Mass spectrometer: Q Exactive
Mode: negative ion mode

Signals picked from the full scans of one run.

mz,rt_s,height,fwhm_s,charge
117.929,10,4.7e4,23,-
272.884,11,1.8e5,23,-
89.025,13,4.5e5,11,-
128.036,22,1.9e5,14,-
81.046,22,1.5e5,14,-
121.030,22,1.5e5,20,-
76.970,31,1.4e5,50,-
99.009,41,2.9e5,8,-
89.025,42,4.9e5,17,-
128.036,42,1.9e5,9,-
81.046,44,1.6e5,22,-
121.030,52,1.5e5,34,-
89.025,59,4.8e5,16,-
111.009,63,2.3e5,11,-
81.046,66,1.5e5,9,-
128.036,70,1.8e5,25,1
166.055,72,4.9e5,56,-
166.055,81,5.0e5,262,-
883.542,86,4.9e5,12,1
747.523,86,3.4e5,9,-
786.537,86,2.5e5,12,1
810.536,86,2.5e5,11,1
834.535,86,2.5e5,11,1
836.553,86,2.5e5,11,1
861.559,86,1.9e5,15,1
812.552,86,1.6e5,11,1
838.569,86,1.6e5,9,1
865.512,86,1.4e5,8,1
775.557,86,1.4e5,9,-
819.525,86,1.3e5,9,1
863.573,86,1.3e5,14,1
911.572,86,9.9e4,11,1
98.398,86,9.5e4,11,-
867.525,86,8.7e4,9,1
773.541,86,8.1e4,9,-
821.539,86,7.4e4,9,1
913.587,86,7.1e4,9,1
859.541,86,6.1e4,9,1
909.557,86,4.9e4,11,1
98.510,86,4.7e4,11,-
907.540,86,4.6e4,6,-
869.539,86,4.6e4,8,-
87.620,86,4.5e4,11,-
393.770,87,6.0e4,11,2
463.266,87,4.3e4,9,2
748.535,87,2.8e5,20,1
760.521,87,2.0e5,15,1
776.565,87,1.1e5,18,-
774.550,87,8.8e4,18,-
857.527,87,8.3e4,15,1
945.364,87,6.2e4,9,1
833.525,87,4.4e4,9,-
750.552,89,4.7e5,52,1
722.518,89,3.3e5,29,1
484.307,89,2.0e5,12,1
626.275,89,1.8e5,9,1
434.310,89,8.7e4,9,1
284.260,89,7.6e4,8,1
282.281,89,7.0e4,12,1
534.303,89,6.9e4,9,1
746.517,89,6.7e4,26,-
328.287,89,5.7e4,6,1
714.514,89,5.5e4,27,1
840.583,89,4.4e4,12,-
456.275,89,4.1e4,11,-
764.531,90,3.8e5,26,1
742.544,90,2.4e5,53,1
856.616,90,1.5e5,41,1
312.291,90,1.5e5,11,1
738.514,90,9.4e4,26,1
699.502,90,7.7e4,25,-
918.593,90,5.7e4,23,1
777.570,90,4.8e4,12,-
325.185,91,3.8e5,12,1
311.169,91,2.3e5,14,1
339.201,91,1.4e5,14,1
265.148,91,1.2e5,9,1
313.079,91,5.5e4,17,-
536.505,91,5.1e4,11,-
868.579,92,6.1e5,26,1
870.595,92,5.9e5,35,1
848.610,92,5.1e5,56,1
842.564,92,4.4e5,27,1
844.579,92,3.0e5,33,1
281.249,92,2.7e5,21,1
892.578,92,1.7e5,24,1
828.582,92,1.6e5,32,1
854.601,92,1.6e5,26,-
866.564,92,1.5e5,24,1
894.594,92,1.5e5,26,1
806.598,92,1.3e5,55,1
896.609,92,1.1e5,32,1
298.944,92,1.1e5,6,-
716.529,92,9.6e4,56,1
890.561,92,9.2e4,20,1
297.154,92,8.9e4,12,-
388.157,92,8.2e4,17,-
91.178,92,7.5e4,24,-
840.548,92,7.3e4,23,1
253.218,92,6.9e4,22,1
